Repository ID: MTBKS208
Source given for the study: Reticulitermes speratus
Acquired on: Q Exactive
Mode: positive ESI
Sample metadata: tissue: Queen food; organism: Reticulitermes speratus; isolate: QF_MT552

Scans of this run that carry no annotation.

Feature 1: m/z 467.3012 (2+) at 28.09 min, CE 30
```
(73.029, 108);
(80.055, 119);
(87.045, 176);
(89.061, 1000);
(91.593, 78);
(102.068, 146);
(115.076, 62);
(124.081, 84);
(133.086, 791);
(146.094, 69);
(177.112, 292);
(221.138, 59);
(283.174, 59);
(560.563, 52)
```

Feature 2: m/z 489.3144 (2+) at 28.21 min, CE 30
```
(73.029, 111);
(87.045, 134);
(89.060, 1000);
(91.590, 65);
(91.595, 83);
(113.060, 63);
(115.076, 68);
(123.081, 73);
(133.086, 670);
(171.398, 71);
(177.112, 274);
(206.101, 63);
(221.138, 64);
(583.663, 64)
```

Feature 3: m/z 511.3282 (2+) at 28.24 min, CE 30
```
(73.029, 161);
(87.045, 203);
(89.061, 1000);
(91.591, 578);
(111.254, 157);
(124.082, 162);
(133.087, 689);
(140.871, 156);
(163.746, 161);
(177.113, 173);
(185.578, 156);
(229.427, 147);
(242.431, 155);
(683.440, 179)
```

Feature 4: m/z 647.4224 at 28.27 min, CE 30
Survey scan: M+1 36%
```
(63.962, 93);
(91.053, 117);
(356.748, 119);
(423.174, 147);
(557.314, 131);
(604.632, 115);
(647.422, 1000)
```

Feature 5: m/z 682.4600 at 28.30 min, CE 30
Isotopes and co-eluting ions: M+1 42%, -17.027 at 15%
```
(209.958, 178);
(335.035, 160);
(349.095, 152);
(354.259, 169);
(479.235, 371);
(535.297, 477);
(591.359, 1000);
(592.363, 249);
(647.418, 755);
(648.421, 405);
(650.779, 187)
```

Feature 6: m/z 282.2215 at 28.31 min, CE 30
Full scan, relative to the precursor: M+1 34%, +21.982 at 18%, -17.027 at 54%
```
(109.101, 69);
(151.030, 63);
(156.966, 56);
(160.989, 62);
(173.153, 53);
(197.991, 52);
(217.024, 67);
(223.062, 52);
(225.043, 80);
(239.095, 68);
(282.222, 1000)
```

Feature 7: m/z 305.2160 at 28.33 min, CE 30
```
(69.071, 284);
(70.074, 35);
(71.050, 25);
(111.117, 1000);
(112.121, 181);
(199.170, 73)
```

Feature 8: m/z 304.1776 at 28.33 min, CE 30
```
(69.071, 260);
(71.050, 21);
(111.117, 1000);
(112.121, 87);
(199.170, 76)
```

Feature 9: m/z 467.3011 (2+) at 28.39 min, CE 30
```
(73.029, 85);
(80.055, 129);
(87.045, 156);
(89.061, 1000);
(90.064, 51);
(91.590, 64);
(91.595, 88);
(102.068, 63);
(124.081, 61);
(133.086, 780);
(146.093, 52);
(155.099, 157);
(175.415, 49);
(177.112, 281)
```

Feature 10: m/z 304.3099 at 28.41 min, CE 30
```
(69.071, 270);
(111.117, 1000);
(112.121, 89);
(199.170, 74)
```

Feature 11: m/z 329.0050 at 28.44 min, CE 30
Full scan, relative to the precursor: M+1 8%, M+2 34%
```
(98.985, 1000);
(116.995, 22);
(159.042, 56);
(174.993, 110);
(176.990, 38);
(184.969, 110);
(264.986, 31)
```

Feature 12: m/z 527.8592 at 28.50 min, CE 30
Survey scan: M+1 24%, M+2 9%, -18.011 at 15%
```
(60.940, 643);
(85.008, 712);
(109.858, 772);
(149.996, 760);
(224.035, 715);
(400.134, 859);
(422.804, 1000);
(460.235, 738);
(470.527, 832)
```

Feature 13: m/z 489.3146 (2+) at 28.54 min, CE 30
```
(73.029, 119);
(80.055, 96);
(87.045, 158);
(89.061, 853);
(91.590, 121);
(91.596, 110);
(102.068, 115);
(109.102, 72);
(133.086, 1000);
(177.112, 245);
(283.176, 91);
(502.701, 74);
(543.570, 81);
(909.474, 74)
```

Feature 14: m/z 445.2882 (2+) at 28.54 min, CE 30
```
(73.029, 83);
(80.055, 144);
(87.045, 102);
(89.061, 1000);
(91.591, 233);
(102.068, 170);
(113.060, 67);
(124.081, 95);
(133.086, 756);
(134.090, 78);
(177.112, 414);
(199.126, 103);
(203.129, 132);
(359.027, 101)
```

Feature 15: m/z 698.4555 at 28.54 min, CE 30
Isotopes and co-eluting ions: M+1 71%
```
(53.969, 253);
(212.897, 324);
(513.239, 1000);
(569.304, 786);
(570.304, 506)
```

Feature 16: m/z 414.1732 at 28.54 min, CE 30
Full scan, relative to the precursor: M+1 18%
```
(60.994, 87);
(95.086, 101);
(109.102, 123);
(157.905, 91);
(223.889, 91);
(226.967, 256);
(249.010, 106);
(251.004, 337);
(262.877, 97);
(269.014, 1000);
(270.016, 132);
(287.023, 99);
(311.061, 129);
(381.773, 95)
```

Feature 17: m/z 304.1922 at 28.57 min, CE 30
```
(69.071, 260);
(71.050, 22);
(111.117, 1000);
(112.121, 91);
(199.170, 73)
```

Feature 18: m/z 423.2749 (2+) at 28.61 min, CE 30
```
(86.367, 192);
(89.061, 930);
(91.589, 312);
(91.595, 534);
(113.483, 186);
(133.086, 1000);
(146.714, 195);
(149.024, 316);
(177.114, 221);
(188.560, 179);
(289.185, 187);
(419.456, 192);
(456.541, 177);
(776.030, 209)
```

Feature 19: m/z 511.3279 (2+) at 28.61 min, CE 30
```
(73.029, 187);
(89.061, 1000);
(91.593, 408);
(133.086, 778);
(155.100, 191);
(177.113, 223);
(184.236, 138);
(319.156, 144);
(351.642, 137);
(385.799, 136);
(503.008, 157);
(658.401, 156);
(818.372, 149);
(869.540, 156)
```

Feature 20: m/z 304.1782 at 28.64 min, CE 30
```
(69.071, 266);
(71.050, 23);
(111.117, 1000);
(112.121, 84);
(199.170, 71)
```

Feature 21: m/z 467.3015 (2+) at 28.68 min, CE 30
```
(73.029, 94);
(80.055, 100);
(87.045, 100);
(89.061, 1000);
(90.064, 56);
(91.591, 62);
(102.068, 124);
(124.081, 56);
(131.071, 74);
(133.086, 834);
(155.100, 82);
(155.602, 52);
(177.113, 315);
(221.137, 100)
```

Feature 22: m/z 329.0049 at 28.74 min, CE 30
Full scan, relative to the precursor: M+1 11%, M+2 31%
```
(98.985, 1000);
(116.995, 39);
(159.043, 50);
(174.992, 88);
(176.990, 47);
(184.970, 58);
(263.941, 22);
(264.986, 28)
```

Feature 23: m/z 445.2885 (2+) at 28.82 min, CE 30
```
(73.029, 119);
(80.055, 96);
(87.045, 135);
(89.061, 1000);
(91.590, 86);
(91.596, 104);
(102.068, 99);
(124.081, 104);
(133.086, 658);
(177.112, 376);
(199.126, 108);
(203.128, 276);
(221.141, 65);
(359.027, 72)
```

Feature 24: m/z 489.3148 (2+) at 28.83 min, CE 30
```
(87.045, 117);
(89.061, 1000);
(91.592, 251);
(100.046, 53);
(102.068, 88);
(124.081, 126);
(133.086, 825);
(177.112, 299);
(197.481, 59);
(213.812, 58);
(491.809, 59);
(494.834, 60);
(547.828, 59);
(866.949, 65)
```

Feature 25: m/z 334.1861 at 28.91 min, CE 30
```
(69.071, 480);
(89.060, 388);
(97.065, 762);
(111.118, 371);
(113.060, 646);
(123.081, 307);
(129.037, 278);
(149.024, 1000);
(232.925, 577);
(250.935, 876)
```

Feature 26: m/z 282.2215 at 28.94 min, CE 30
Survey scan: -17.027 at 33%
```
(64.948, 45);
(95.086, 81);
(129.835, 57);
(149.025, 81);
(151.028, 90);
(174.976, 73);
(223.063, 97);
(225.044, 111);
(235.206, 60);
(282.222, 1000)
```

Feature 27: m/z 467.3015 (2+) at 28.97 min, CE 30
```
(73.029, 92);
(80.055, 96);
(87.045, 140);
(89.061, 1000);
(91.593, 177);
(102.068, 163);
(115.075, 55);
(133.086, 863);
(146.095, 65);
(155.099, 103);
(177.112, 278);
(221.139, 68);
(237.938, 49);
(882.994, 49)
```

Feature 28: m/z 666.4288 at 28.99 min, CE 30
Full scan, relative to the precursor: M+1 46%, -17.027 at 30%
```
(57.071, 116);
(63.059, 89);
(194.157, 91);
(222.832, 89);
(369.087, 140);
(425.151, 530);
(426.153, 120);
(461.745, 106);
(481.214, 831);
(482.219, 330);
(537.275, 1000);
(538.279, 408);
(593.336, 181);
(594.347, 108)
```

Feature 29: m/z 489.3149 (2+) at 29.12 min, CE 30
```
(73.029, 82);
(87.045, 160);
(89.061, 1000);
(91.593, 117);
(97.065, 87);
(102.068, 140);
(124.081, 101);
(133.086, 743);
(134.090, 75);
(177.113, 242);
(221.140, 83);
(359.027, 256);
(360.030, 83);
(510.936, 73)
```

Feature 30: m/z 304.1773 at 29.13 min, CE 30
```
(69.071, 267);
(71.050, 21);
(111.117, 1000);
(112.121, 84);
(199.170, 70)
```

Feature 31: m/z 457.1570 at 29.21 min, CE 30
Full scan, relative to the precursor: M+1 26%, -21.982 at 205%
```
(61.981, 84);
(65.008, 85);
(99.045, 98);
(109.102, 95);
(393.033, 110);
(457.158, 1000)
```

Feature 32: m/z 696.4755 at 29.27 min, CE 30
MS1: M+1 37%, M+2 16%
```
(269.842, 95);
(332.764, 90);
(422.974, 88);
(437.185, 116);
(439.203, 380);
(455.201, 120);
(493.250, 116);
(495.266, 396);
(511.259, 1000);
(512.263, 356);
(567.324, 517);
(568.326, 140);
(623.388, 222)
```

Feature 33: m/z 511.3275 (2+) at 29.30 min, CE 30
```
(74.940, 113);
(87.045, 109);
(89.061, 1000);
(91.591, 285);
(91.597, 196);
(133.086, 604);
(177.113, 236);
(195.402, 103);
(269.831, 121);
(318.615, 129);
(336.911, 116);
(409.158, 125);
(667.013, 134);
(680.048, 129)
```

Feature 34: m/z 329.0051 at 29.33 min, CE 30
```
(98.985, 1000);
(116.995, 23);
(159.042, 36);
(174.993, 101);
(176.990, 51);
(184.970, 99);
(264.987, 39)
```

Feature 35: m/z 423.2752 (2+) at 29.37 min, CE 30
```
(73.066, 164);
(89.061, 1000);
(91.590, 446);
(91.596, 301);
(123.081, 216);
(127.538, 155);
(133.087, 703);
(149.024, 350);
(177.113, 199);
(229.049, 172);
(251.048, 263);
(304.434, 214);
(378.251, 164);
(798.994, 201)
```

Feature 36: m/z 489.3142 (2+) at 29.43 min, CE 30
```
(73.029, 74);
(80.055, 60);
(87.045, 109);
(89.060, 1000);
(91.595, 180);
(102.068, 93);
(133.086, 672);
(155.100, 103);
(157.713, 64);
(177.112, 331);
(194.424, 77);
(459.565, 71);
(519.763, 65);
(972.341, 89)
```

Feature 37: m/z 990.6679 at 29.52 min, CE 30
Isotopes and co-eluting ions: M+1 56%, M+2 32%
```
(83.050, 146);
(122.030, 126);
(149.061, 141);
(163.113, 197);
(219.175, 738);
(227.782, 125);
(412.682, 141);
(471.202, 1000);
(472.207, 245);
(527.265, 278);
(563.222, 266);
(583.330, 349);
(784.536, 135);
(984.381, 177)
```

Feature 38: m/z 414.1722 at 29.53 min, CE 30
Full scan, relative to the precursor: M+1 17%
```
(90.083, 104);
(97.066, 86);
(107.087, 77);
(116.053, 107);
(196.075, 90);
(202.793, 88);
(226.967, 237);
(251.003, 531);
(265.166, 90);
(269.014, 1000);
(288.051, 113);
(311.059, 133);
(312.781, 102);
(353.842, 119)
```

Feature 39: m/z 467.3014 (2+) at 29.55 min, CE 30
```
(73.029, 113);
(80.055, 134);
(87.045, 126);
(89.061, 1000);
(91.594, 179);
(102.068, 73);
(107.071, 74);
(109.101, 62);
(124.081, 118);
(133.086, 801);
(164.105, 57);
(177.113, 326);
(199.126, 74);
(342.580, 61)
```

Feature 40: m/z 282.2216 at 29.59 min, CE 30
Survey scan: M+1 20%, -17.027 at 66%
```
(50.963, 35);
(109.102, 73);
(134.097, 47);
(149.024, 62);
(150.027, 51);
(151.029, 49);
(173.789, 41);
(174.976, 59);
(175.821, 44);
(185.916, 47);
(217.022, 79);
(223.063, 82);
(225.045, 64);
(282.222, 1000)
```

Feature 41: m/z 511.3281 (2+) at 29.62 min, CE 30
```
(73.065, 141);
(89.061, 849);
(91.592, 606);
(97.065, 174);
(124.082, 185);
(133.086, 1000);
(158.476, 155);
(164.444, 137);
(177.112, 231);
(347.059, 183);
(620.259, 188);
(725.502, 180);
(789.753, 167)
```

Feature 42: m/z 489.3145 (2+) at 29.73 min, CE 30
```
(73.029, 85);
(80.055, 120);
(87.045, 134);
(89.061, 1000);
(91.593, 104);
(102.068, 149);
(131.072, 69);
(133.086, 703);
(134.090, 85);
(155.099, 63);
(177.112, 372);
(221.138, 151);
(422.840, 64);
(491.299, 67)
```

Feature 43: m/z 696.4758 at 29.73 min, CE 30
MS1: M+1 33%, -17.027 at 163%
```
(365.770, 180);
(549.314, 1000);
(550.320, 231);
(605.377, 917);
(606.383, 351);
(661.435, 349)
```

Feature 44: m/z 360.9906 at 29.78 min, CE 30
```
(69.987, 345);
(74.097, 394);
(77.987, 472);
(97.065, 437);
(101.024, 1000);
(109.065, 472);
(116.053, 542);
(119.035, 375);
(132.045, 625);
(236.878, 423);
(278.925, 468);
(295.894, 582);
(296.936, 971)
```

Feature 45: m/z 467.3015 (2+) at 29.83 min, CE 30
```
(73.029, 87);
(80.055, 94);
(87.045, 201);
(89.061, 1000);
(91.593, 111);
(102.068, 117);
(124.081, 53);
(131.071, 73);
(133.086, 718);
(146.094, 58);
(155.099, 85);
(177.113, 216);
(283.174, 63);
(660.505, 61)
```

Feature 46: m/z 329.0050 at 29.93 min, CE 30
```
(98.985, 1000);
(159.042, 51);
(174.992, 92);
(176.990, 40);
(184.970, 90);
(264.987, 30)
```

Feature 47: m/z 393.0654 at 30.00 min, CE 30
```
(57.071, 120);
(71.086, 203);
(72.089, 45);
(97.066, 34);
(149.024, 1000);
(150.027, 552);
(151.029, 95);
(167.035, 98);
(168.039, 63);
(209.081, 42);
(210.085, 31);
(248.915, 37);
(266.924, 40);
(308.902, 66)
```

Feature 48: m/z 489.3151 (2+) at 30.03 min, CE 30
```
(73.029, 89);
(80.055, 152);
(87.045, 185);
(89.061, 1000);
(91.591, 122);
(102.068, 148);
(107.071, 91);
(124.081, 85);
(133.086, 806);
(149.118, 106);
(155.099, 104);
(177.112, 208);
(221.139, 112);
(776.100, 78)
```

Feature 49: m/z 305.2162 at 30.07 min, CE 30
```
(69.071, 291);
(70.074, 30);
(71.050, 25);
(111.117, 1000);
(112.121, 184);
(199.170, 67);
(200.173, 24)
```

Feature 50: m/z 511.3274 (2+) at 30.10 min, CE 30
```
(89.060, 1000);
(91.491, 124);
(91.591, 257);
(123.117, 164);
(124.081, 129);
(133.086, 734);
(137.038, 123);
(168.527, 156);
(177.113, 252);
(237.131, 141);
(320.350, 148);
(432.621, 141);
(470.515, 142);
(921.377, 175)
```

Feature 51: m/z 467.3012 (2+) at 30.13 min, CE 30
```
(73.029, 130);
(80.055, 92);
(87.045, 116);
(89.061, 1000);
(91.593, 257);
(102.068, 125);
(107.070, 71);
(124.081, 84);
(133.086, 707);
(134.089, 50);
(149.119, 48);
(164.105, 84);
(177.113, 214);
(221.140, 82)
```

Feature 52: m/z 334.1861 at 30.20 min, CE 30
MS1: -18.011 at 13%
```
(55.961, 301);
(59.050, 291);
(69.071, 457);
(89.060, 764);
(97.065, 912);
(101.060, 516);
(108.984, 333);
(113.061, 833);
(115.076, 448);
(147.980, 353);
(149.024, 1000);
(232.924, 601);
(250.935, 794)
```

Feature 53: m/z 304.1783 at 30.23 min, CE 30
```
(69.071, 250);
(71.050, 23);
(111.117, 1000);
(112.121, 82);
(199.170, 73)
```

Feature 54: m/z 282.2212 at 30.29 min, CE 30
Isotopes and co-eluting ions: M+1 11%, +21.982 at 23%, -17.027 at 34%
```
(68.899, 47);
(217.023, 56);
(225.043, 57);
(282.222, 1000)
```

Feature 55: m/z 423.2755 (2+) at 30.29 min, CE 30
```
(89.061, 808);
(91.595, 264);
(97.952, 174);
(102.068, 207);
(102.525, 203);
(127.112, 204);
(133.087, 1000);
(133.880, 222);
(149.024, 301);
(155.100, 191);
(177.114, 339);
(251.047, 360);
(407.092, 185);
(506.037, 191)
```

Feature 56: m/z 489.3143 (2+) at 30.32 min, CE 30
```
(80.055, 170);
(87.045, 141);
(89.060, 1000);
(91.594, 121);
(97.066, 96);
(102.068, 189);
(115.076, 98);
(124.081, 191);
(133.086, 812);
(177.113, 284);
(235.805, 85);
(447.644, 77);
(511.357, 103);
(675.219, 84)
```

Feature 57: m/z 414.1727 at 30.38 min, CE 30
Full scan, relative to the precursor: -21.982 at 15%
```
(69.030, 82);
(99.045, 114);
(109.102, 167);
(226.967, 263);
(231.143, 104);
(251.004, 519);
(269.015, 1000);
(270.016, 168);
(311.062, 297)
```

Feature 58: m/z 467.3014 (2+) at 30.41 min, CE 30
```
(73.029, 116);
(80.055, 127);
(87.045, 144);
(89.061, 1000);
(91.594, 112);
(99.045, 65);
(102.068, 162);
(124.081, 64);
(133.086, 710);
(155.100, 128);
(177.113, 270);
(199.125, 86);
(221.138, 84);
(426.827, 59)
```

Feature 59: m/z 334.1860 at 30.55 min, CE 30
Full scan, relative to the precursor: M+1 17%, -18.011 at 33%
```
(69.070, 545);
(89.061, 656);
(95.086, 367);
(97.065, 719);
(101.060, 384);
(113.060, 734);
(115.076, 412);
(141.092, 450);
(149.024, 1000);
(169.087, 475);
(185.081, 377);
(232.924, 964);
(250.936, 519);
(299.851, 387)
```

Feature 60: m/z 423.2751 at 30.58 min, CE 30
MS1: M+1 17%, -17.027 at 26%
```
(73.029, 165);
(89.061, 1000);
(133.087, 766);
(149.024, 297);
(215.057, 147);
(251.047, 260)
```

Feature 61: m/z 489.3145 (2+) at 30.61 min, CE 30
```
(73.029, 76);
(80.055, 92);
(87.045, 164);
(89.060, 1000);
(91.594, 99);
(102.068, 148);
(107.071, 67);
(131.071, 69);
(133.086, 689);
(169.433, 68);
(177.112, 336);
(456.984, 67);
(619.547, 75);
(939.705, 67)
```

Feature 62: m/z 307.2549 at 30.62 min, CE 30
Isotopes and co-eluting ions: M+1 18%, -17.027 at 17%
```
(55.055, 23);
(57.071, 23);
(69.071, 381);
(70.074, 167);
(111.117, 1000);
(112.121, 754);
(113.124, 269);
(171.139, 33);
(199.170, 35);
(200.172, 40);
(201.176, 59);
(224.928, 26)
```

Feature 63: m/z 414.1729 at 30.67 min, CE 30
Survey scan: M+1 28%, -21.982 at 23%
```
(65.078, 82);
(109.102, 133);
(226.968, 290);
(251.004, 400);
(269.014, 1000);
(311.062, 207)
```

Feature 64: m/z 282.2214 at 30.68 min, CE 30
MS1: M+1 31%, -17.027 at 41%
```
(57.071, 62);
(83.087, 56);
(107.086, 66);
(109.103, 68);
(123.080, 78);
(146.809, 55);
(151.029, 56);
(157.926, 58);
(199.013, 69);
(217.024, 80);
(225.043, 86);
(282.222, 1000)
```

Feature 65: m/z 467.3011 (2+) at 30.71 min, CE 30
```
(73.029, 87);
(80.055, 160);
(87.045, 78);
(89.061, 1000);
(91.591, 89);
(91.596, 93);
(101.060, 49);
(102.068, 136);
(107.071, 50);
(131.071, 62);
(133.086, 733);
(155.099, 95);
(177.113, 309);
(221.139, 55)
```

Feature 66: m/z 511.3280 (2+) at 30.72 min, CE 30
```
(89.060, 1000);
(91.594, 539);
(96.039, 156);
(124.081, 221);
(133.086, 738);
(177.113, 176);
(221.831, 139);
(277.703, 162);
(278.289, 157);
(421.862, 166);
(474.351, 141);
(660.738, 154);
(829.792, 147);
(913.315, 154)
```

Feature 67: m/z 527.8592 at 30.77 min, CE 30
```
(60.949, 701);
(104.006, 1000);
(351.094, 852);
(397.764, 888);
(465.056, 875)
```

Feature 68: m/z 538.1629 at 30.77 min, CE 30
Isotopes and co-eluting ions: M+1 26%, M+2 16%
```
(91.058, 294);
(149.045, 182);
(167.056, 615);
(168.056, 164);
(169.053, 237);
(223.064, 179);
(239.095, 164);
(299.062, 1000);
(300.063, 750);
(301.059, 757);
(345.975, 147);
(346.975, 173);
(361.028, 138);
(417.036, 159)
```

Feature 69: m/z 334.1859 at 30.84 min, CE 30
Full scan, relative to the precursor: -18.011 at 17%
```
(60.970, 309);
(89.060, 670);
(97.065, 919);
(99.045, 382);
(101.060, 349);
(109.065, 512);
(111.118, 306);
(113.060, 579);
(133.086, 424);
(149.024, 970);
(169.086, 593);
(232.924, 1000);
(250.934, 715);
(288.345, 342)
```

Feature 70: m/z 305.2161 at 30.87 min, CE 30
```
(69.071, 282);
(70.074, 30);
(111.117, 1000);
(112.121, 190);
(199.169, 59)
```

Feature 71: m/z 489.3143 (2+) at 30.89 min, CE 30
```
(80.055, 134);
(87.045, 130);
(89.060, 1000);
(91.594, 107);
(124.081, 126);
(133.086, 749);
(134.090, 82);
(177.112, 240);
(199.126, 115);
(219.378, 82);
(260.146, 101);
(410.810, 82);
(650.971, 92);
(953.509, 80)
```

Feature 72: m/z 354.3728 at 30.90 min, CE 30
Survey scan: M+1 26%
```
(54.045, 84);
(86.082, 100);
(109.102, 106);
(124.829, 97);
(354.373, 1000)
```

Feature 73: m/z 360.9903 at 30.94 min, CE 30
```
(71.086, 439);
(95.086, 606);
(97.066, 1000);
(98.869, 448);
(101.024, 888);
(113.949, 481);
(116.053, 780);
(118.880, 479);
(119.034, 692);
(123.082, 492);
(218.903, 505);
(278.926, 516);
(296.936, 642);
(303.152, 507)
```

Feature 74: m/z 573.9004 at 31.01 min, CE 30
```
(67.472, 160);
(88.282, 189);
(91.593, 1000);
(344.248, 224)
```

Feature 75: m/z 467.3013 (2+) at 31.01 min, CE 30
```
(73.029, 98);
(73.066, 57);
(80.055, 107);
(87.045, 104);
(89.061, 1000);
(90.064, 64);
(91.591, 126);
(102.068, 103);
(124.081, 78);
(133.086, 753);
(146.094, 59);
(155.099, 82);
(177.112, 264);
(221.139, 68)
```

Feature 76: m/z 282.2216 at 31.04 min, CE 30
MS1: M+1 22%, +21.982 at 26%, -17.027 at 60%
```
(54.058, 34);
(123.081, 46);
(149.024, 46);
(151.029, 50);
(160.184, 41);
(223.063, 50);
(236.807, 41);
(282.221, 1000)
```

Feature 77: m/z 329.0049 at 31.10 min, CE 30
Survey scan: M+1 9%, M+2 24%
```
(98.985, 1000);
(159.042, 31);
(174.993, 95);
(176.989, 45);
(184.969, 72);
(264.986, 26)
```

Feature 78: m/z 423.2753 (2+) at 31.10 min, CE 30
```
(89.060, 1000);
(91.594, 573);
(102.068, 201);
(107.179, 173);
(127.112, 243);
(131.965, 171);
(133.086, 846);
(135.751, 204);
(149.024, 398);
(163.408, 161);
(177.113, 346);
(584.239, 189);
(824.136, 214);
(841.826, 209)
```

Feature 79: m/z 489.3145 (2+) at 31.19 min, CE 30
```
(79.283, 59);
(87.045, 123);
(89.061, 1000);
(91.591, 121);
(102.069, 61);
(107.258, 61);
(133.086, 796);
(138.745, 62);
(149.107, 58);
(149.118, 80);
(154.054, 57);
(177.112, 285);
(198.426, 61);
(199.375, 58)
```

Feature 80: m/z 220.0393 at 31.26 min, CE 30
```
(87.045, 453);
(97.066, 411);
(99.045, 397);
(101.060, 971);
(118.943, 496);
(136.954, 750);
(153.957, 482);
(155.033, 457);
(155.934, 877);
(161.097, 577);
(161.133, 433);
(177.957, 429);
(179.000, 482);
(205.158, 1000)
```

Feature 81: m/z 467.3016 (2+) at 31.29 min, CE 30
```
(73.029, 72);
(73.065, 64);
(80.055, 101);
(87.045, 140);
(89.061, 1000);
(97.065, 59);
(102.068, 66);
(124.081, 94);
(131.071, 73);
(133.086, 748);
(155.100, 70);
(175.096, 70);
(177.112, 363);
(509.129, 63)
```

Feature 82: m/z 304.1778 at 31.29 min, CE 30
```
(69.071, 264);
(71.050, 24);
(111.117, 1000);
(112.121, 82);
(199.170, 78)
```

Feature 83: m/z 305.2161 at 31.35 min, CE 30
```
(69.071, 281);
(70.074, 30);
(71.050, 22);
(111.117, 1000);
(112.121, 188);
(199.170, 63)
```

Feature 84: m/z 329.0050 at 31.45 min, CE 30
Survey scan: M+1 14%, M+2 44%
```
(98.985, 1000);
(116.995, 42);
(159.042, 49);
(174.993, 102);
(176.989, 39);
(184.970, 109);
(263.942, 26);
(264.985, 35)
```

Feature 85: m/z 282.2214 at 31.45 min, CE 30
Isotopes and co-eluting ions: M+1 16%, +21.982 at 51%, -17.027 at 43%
```
(72.900, 44);
(151.028, 57);
(174.975, 57);
(191.891, 55);
(217.024, 59);
(221.233, 51);
(225.045, 77);
(240.097, 49);
(282.222, 1000)
```

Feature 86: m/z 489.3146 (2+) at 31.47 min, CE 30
```
(80.055, 104);
(87.045, 159);
(89.061, 1000);
(91.595, 118);
(95.087, 77);
(102.068, 89);
(131.070, 114);
(133.086, 858);
(155.099, 127);
(177.113, 257);
(199.126, 83);
(206.191, 290);
(225.978, 79);
(334.455, 80)
```

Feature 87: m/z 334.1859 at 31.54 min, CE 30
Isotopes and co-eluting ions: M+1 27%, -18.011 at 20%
```
(69.071, 495);
(94.956, 318);
(95.086, 378);
(97.066, 1000);
(101.060, 407);
(111.080, 407);
(111.118, 471);
(113.060, 440);
(141.091, 393);
(149.023, 729);
(232.925, 621);
(250.936, 618)
```

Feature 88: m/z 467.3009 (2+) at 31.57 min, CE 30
```
(73.029, 131);
(80.055, 173);
(87.045, 117);
(89.061, 1000);
(91.590, 93);
(102.068, 132);
(124.081, 91);
(133.086, 797);
(177.112, 409);
(335.807, 104);
(336.807, 127);
(367.787, 84);
(385.798, 371);
(422.805, 96)
```

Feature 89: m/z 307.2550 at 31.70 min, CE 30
```
(69.071, 329);
(70.074, 171);
(71.050, 37);
(71.077, 24);
(73.065, 23);
(101.061, 24);
(111.117, 1000);
(112.121, 760);
(113.124, 287);
(171.139, 21);
(199.170, 24);
(200.172, 40);
(201.176, 58)
```

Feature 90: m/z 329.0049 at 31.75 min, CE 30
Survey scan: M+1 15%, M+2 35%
```
(98.985, 1000);
(116.995, 29);
(159.042, 52);
(174.992, 92);
(176.989, 42);
(184.970, 101);
(227.017, 28);
(264.986, 36)
```

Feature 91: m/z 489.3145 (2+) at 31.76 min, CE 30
```
(80.056, 83);
(87.045, 175);
(89.061, 1000);
(91.595, 143);
(97.066, 71);
(102.068, 201);
(113.060, 69);
(115.076, 80);
(123.080, 86);
(133.086, 752);
(177.112, 367);
(221.139, 143);
(303.434, 78);
(545.134, 83)
```
